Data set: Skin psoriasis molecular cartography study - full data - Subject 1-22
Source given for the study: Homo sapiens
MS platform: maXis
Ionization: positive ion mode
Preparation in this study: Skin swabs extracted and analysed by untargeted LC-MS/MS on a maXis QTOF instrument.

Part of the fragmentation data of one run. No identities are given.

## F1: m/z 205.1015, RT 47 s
144.0813(4)
146.0600(22)
159.0925(4)
188.0719(100)
189.0742(13)
205.0978(25)

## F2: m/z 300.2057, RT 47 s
89.0596(6)
133.0869(21)
177.1129(10)
283.1767(100)
284.1807(11)

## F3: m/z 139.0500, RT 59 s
84.9588(37)
97.0652(6)
98.0695(6)
102.9693(26)
111.0802(9)
120.9823(20)
121.0395(24)
122.0266(7)
122.0715(6)
139.0476(100)

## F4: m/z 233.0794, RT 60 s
139.0792(4)
173.0793(4)
181.0878(6)
214.1036(4)
214.1469(4)
215.0814(5)
215.1339(4)
217.1110(31)
217.1419(4)
233.0782(100)

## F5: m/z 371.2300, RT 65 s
89.0585(10)
133.0858(17)
137.0683(7)
183.0975(16)
225.1061(9)
237.0771(10)
241.1394(9)
273.0127(10)
327.2029(9)
371.2348(100)

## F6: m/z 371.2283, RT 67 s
89.0621(57)
133.0864(100)
155.0521(35)
177.1118(40)
183.0999(66)
184.1014(34)
211.0968(34)
223.0933(46)
225.1044(37)
369.1191(37)

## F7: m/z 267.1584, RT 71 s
93.0680(6)
99.0419(12)
114.0948(10)
120.0807(11)
161.0650(7)
213.9958(6)
233.1786(6)
251.1860(14)
265.1453(13)
267.1588(100)

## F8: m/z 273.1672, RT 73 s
93.0729(9)
109.1000(9)
153.0887(8)
173.1297(7)
183.1231(7)
195.0910(8)
220.1070(7)
239.1318(23)
255.1293(12)
273.1678(100)

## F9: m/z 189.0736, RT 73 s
118.0643(22)
119.0671(12)
143.0714(8)
144.0822(16)
146.0606(100)
155.1070(9)
170.0587(8)
170.9646(9)
171.0670(12)
189.0732(40)

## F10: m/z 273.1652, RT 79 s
110.0701(79)
113.0616(68)
122.0693(64)
131.0788(70)
187.1101(81)
193.1240(64)
213.1261(70)
250.0408(58)
255.1610(100)
257.1535(95)

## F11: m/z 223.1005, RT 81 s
99.0640(12)
103.0523(13)
113.0588(15)
120.0812(18)
123.0778(12)
133.9820(12)
166.0867(28)
177.0967(14)
206.1270(11)
223.0970(100)

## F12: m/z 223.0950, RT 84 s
94.0191(10)
109.1056(11)
120.0807(12)
121.0891(12)
146.0609(13)
165.0517(12)
166.0849(10)
183.1016(11)
205.0827(15)
223.0951(100)

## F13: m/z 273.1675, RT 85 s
114.0888(8)
115.0892(10)
160.1655(7)
163.0672(8)
195.0989(9)
226.0793(6)
238.1526(8)
239.0871(8)
256.1578(7)
273.1703(100)

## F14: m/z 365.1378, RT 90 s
167.0681(9)
175.1297(11)
177.1449(10)
185.0820(16)
205.0979(21)
266.1165(9)
277.1033(13)
321.1219(15)
349.2581(22)
365.1429(100)

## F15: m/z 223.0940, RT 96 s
101.0959(9)
113.1312(11)
163.0750(9)
167.1125(8)
169.0860(8)
178.0881(9)
204.0910(8)
205.0772(9)
207.1357(13)
223.0922(100)

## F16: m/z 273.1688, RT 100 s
95.0857(7)
99.0449(6)
103.0557(7)
105.0364(7)
111.0457(7)
111.0766(7)
247.0564(7)
255.1699(10)
257.1667(7)
273.1676(100)

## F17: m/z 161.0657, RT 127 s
91.0560(7)
98.0695(6)
102.9683(5)
115.0733(7)
126.0489(10)
131.9719(6)
139.0511(11)
143.0720(47)
151.9744(7)
161.0637(100)

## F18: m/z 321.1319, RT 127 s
147.0555(4)
161.0649(4)
183.0779(6)
188.0718(8)
201.1126(6)
233.0731(5)
267.1198(4)
279.0209(5)
319.1378(5)
321.1315(100)

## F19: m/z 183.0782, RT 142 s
97.0675(2)
104.0281(1)
127.0786(2)
139.0551(6)
147.0833(2)
159.9685(1)
161.0640(32)
165.0490(2)
165.0917(3)
183.0786(100)

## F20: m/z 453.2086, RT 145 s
223.1222(2)
251.1234(3)
253.1353(2)
267.1240(2)
267.1587(3)
409.1794(11)
412.2484(2)
435.2331(2)
451.2122(5)
453.2106(100)

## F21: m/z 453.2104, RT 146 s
207.0567(2)
265.1464(2)
267.1537(7)
268.0771(2)
269.1343(4)
283.1634(2)
321.1236(3)
409.1717(12)
451.2140(6)
453.2108(100)

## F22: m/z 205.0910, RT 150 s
123.0809(2)
152.0596(4)
161.0651(12)
162.0625(2)
183.0778(34)
184.0780(3)
187.0951(3)
189.0438(4)
189.1276(2)
205.0916(100)

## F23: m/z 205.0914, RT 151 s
125.0943(1)
137.0132(1)
148.0573(2)
161.0661(16)
181.0352(2)
183.0781(33)
183.1766(1)
187.0943(2)
188.0733(1)
205.0914(100)

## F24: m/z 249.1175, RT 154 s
115.0767(6)
183.0773(9)
193.0646(7)
205.0925(6)
213.1067(5)
213.1477(4)
227.1041(23)
231.1217(8)
234.0645(4)
249.1155(100)

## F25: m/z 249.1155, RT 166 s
159.0800(3)
183.0780(4)
189.0419(3)
189.0899(2)
204.0777(2)
205.0901(4)
207.0520(3)
227.1044(17)
233.0695(7)
249.1157(100)

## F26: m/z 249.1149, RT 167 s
157.0640(4)
159.0806(8)
170.0718(5)
187.0764(6)
189.0453(5)
205.0915(6)
207.0540(3)
221.1147(3)
227.1033(19)
249.1153(100)

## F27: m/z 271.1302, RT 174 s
161.0649(2)
189.0424(6)
207.0494(2)
227.0992(4)
233.0681(7)
249.1184(12)
250.1187(2)
251.0791(4)
255.1230(2)
271.1300(100)

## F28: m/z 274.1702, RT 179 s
89.0592(71)
102.0669(9)
124.0822(11)
133.0865(100)
134.0887(9)
155.0979(8)
177.1117(51)
199.1262(8)
221.1410(7)
274.1734(15)

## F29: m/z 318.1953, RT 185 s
89.0594(83)
133.0861(100)
155.0995(15)
177.1111(40)
199.1266(11)
221.1382(14)
229.1411(13)
239.1478(8)
271.2090(7)
283.1779(20)

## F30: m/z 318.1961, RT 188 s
89.0595(64)
102.0671(7)
133.0862(100)
134.0887(10)
155.0987(18)
167.0335(11)
177.1121(56)
199.1257(8)
221.1388(8)
283.1633(7)

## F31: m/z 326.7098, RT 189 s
89.0604(42)
133.0870(100)
177.1120(52)
221.1376(22)
237.0918(23)
291.1003(19)
311.1301(32)
318.1959(21)
325.1725(35)
325.1975(32)

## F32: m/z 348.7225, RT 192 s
89.0600(86)
124.0787(14)
133.0860(100)
177.1121(74)
199.1269(22)
221.1394(16)
243.1511(15)
327.2021(12)
340.2072(32)
340.7137(16)

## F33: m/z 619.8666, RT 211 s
89.0615(38)
111.0462(23)
133.0852(100)
177.1119(73)
239.1487(19)
283.1735(42)
327.1964(24)
335.1834(27)
351.2105(43)
611.3564(49)

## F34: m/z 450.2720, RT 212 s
107.0866(67)
133.0851(75)
153.0542(67)
177.1123(73)
207.0670(67)
221.1370(61)
233.0846(80)
251.1314(79)
433.2209(100)
435.2334(65)

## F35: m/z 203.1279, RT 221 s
85.0639(7)
131.0847(6)
139.1081(22)
141.0865(7)
167.1044(5)
169.1093(8)
185.1210(7)
187.1317(12)
188.1295(5)
203.1300(100)

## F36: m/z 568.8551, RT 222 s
89.0607(34)
104.1052(24)
133.0854(77)
177.1139(78)
184.0730(100)
201.1261(17)
412.2064(18)
549.2968(19)
552.3333(18)
567.3167(61)

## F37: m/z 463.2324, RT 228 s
107.0482(45)
147.0844(21)
211.0769(39)
281.1539(100)
282.1590(28)
283.1669(64)
307.1707(26)
349.1830(31)
461.2581(22)
463.2385(62)

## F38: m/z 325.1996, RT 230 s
133.1027(23)
189.1303(23)
209.1600(21)
233.1649(39)
254.1810(21)
273.1892(26)
291.1920(38)
309.2275(100)
323.1855(35)
325.1998(50)

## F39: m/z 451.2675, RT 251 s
155.0698(46)
173.0804(21)
217.1077(20)
245.1375(9)
335.1821(25)
389.1813(15)
433.2065(100)
434.2116(25)
449.2547(19)
451.2671(98)

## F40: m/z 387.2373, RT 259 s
125.0953(28)
143.1048(21)
189.1110(19)
245.1389(18)
287.1143(21)
369.1373(13)
369.1929(15)
370.1935(13)
385.2541(26)
387.2346(100)

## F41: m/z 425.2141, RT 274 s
89.0557(8)
95.0892(10)
133.0841(7)
221.1483(7)
273.1146(10)
357.0987(14)
393.2221(10)
407.3123(10)
423.2406(23)
425.2180(100)

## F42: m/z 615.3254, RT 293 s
133.0858(10)
177.1121(9)
226.2164(100)
227.1277(8)
227.2206(15)
269.2593(12)
325.2481(45)
463.2828(18)
613.3219(12)
615.3299(55)

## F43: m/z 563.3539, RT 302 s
125.0943(8)
189.1182(8)
227.1268(12)
246.1411(11)
529.2933(14)
547.3000(11)
548.3141(12)
561.3389(58)
561.4178(7)
563.3567(100)

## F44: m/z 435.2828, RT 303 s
139.0494(22)
139.1084(7)
147.0890(7)
159.1214(7)
217.0460(7)
354.2338(8)
415.2527(7)
433.2173(10)
433.2567(67)
435.2776(100)

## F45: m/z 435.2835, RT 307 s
133.0655(3)
139.0495(17)
147.0927(3)
254.2514(5)
261.2184(3)
399.2463(4)
415.2555(3)
417.2711(7)
433.2553(25)
435.2818(100)

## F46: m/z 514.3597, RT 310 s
107.0843(9)
125.0965(14)
165.1292(12)
171.1378(100)
479.3415(12)
480.3339(12)
481.2656(9)
497.3309(32)
498.3271(11)
514.3618(53)

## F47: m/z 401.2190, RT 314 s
111.0430(15)
129.0491(14)
171.1372(13)
183.1045(14)
201.1114(31)
202.1186(16)
211.1306(20)
229.1434(16)
270.2446(100)
401.2202(47)

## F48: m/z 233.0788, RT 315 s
139.1131(7)
153.1237(6)
189.1292(8)
190.1304(7)
205.0346(8)
214.2366(6)
217.1069(12)
217.1451(8)
230.2576(6)
233.0809(100)

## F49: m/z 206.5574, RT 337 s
105.0340(100)
106.0385(5)
108.9717(6)
119.0494(6)
143.0827(6)
149.1008(6)
161.1358(7)
179.0018(6)
189.1254(8)
197.0148(36)

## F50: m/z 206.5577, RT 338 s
105.0335(100)
106.0375(11)
111.1179(10)
125.1312(8)
149.0989(13)
161.0987(10)
171.1010(16)
179.0014(14)
195.0547(14)
197.0125(9)

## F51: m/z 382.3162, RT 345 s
89.0584(3)
133.0860(14)
151.0927(3)
215.2041(6)
239.1476(16)
282.2770(3)
365.2895(100)
366.2916(18)
367.2749(6)
382.3126(8)

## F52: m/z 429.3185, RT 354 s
85.1021(8)
151.0730(8)
151.0974(28)
177.0911(6)
231.0534(10)
326.3055(6)
333.3008(89)
334.3040(19)
350.3208(13)
429.3206(100)

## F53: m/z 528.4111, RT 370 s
89.0583(8)
133.0857(27)
177.1133(12)
371.2300(5)
509.4031(5)
511.3861(55)
512.3845(14)
525.2393(5)
526.2529(5)
528.4119(100)

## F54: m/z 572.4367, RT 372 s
133.0882(11)
177.1122(18)
487.3598(17)
488.3626(22)
489.3624(23)
553.3453(11)
555.4154(32)
556.4137(13)
570.2621(12)
572.4377(100)

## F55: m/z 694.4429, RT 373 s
117.0908(5)
133.0858(16)
177.1110(5)
597.4560(17)
598.4601(7)
614.4836(100)
615.4898(29)
616.4940(5)
691.4749(4)
694.4454(12)

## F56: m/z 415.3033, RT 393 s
135.1211(1)
214.1452(1)
226.2160(1)
297.2801(18)
298.2821(7)
333.2927(2)
413.1948(3)
413.2509(4)
413.2899(2)
415.3029(100)

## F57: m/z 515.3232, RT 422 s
133.0869(19)
177.1107(9)
239.1503(14)
255.2273(7)
321.1762(12)
435.3664(100)
436.3716(24)
495.3685(12)
513.3564(26)
515.3192(7)

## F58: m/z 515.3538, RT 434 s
89.0601(1)
256.2357(1)
257.2408(1)
269.2455(1)
281.2494(1)
397.2657(2)
435.3749(1)
495.3790(1)
513.3444(13)
515.3539(100)
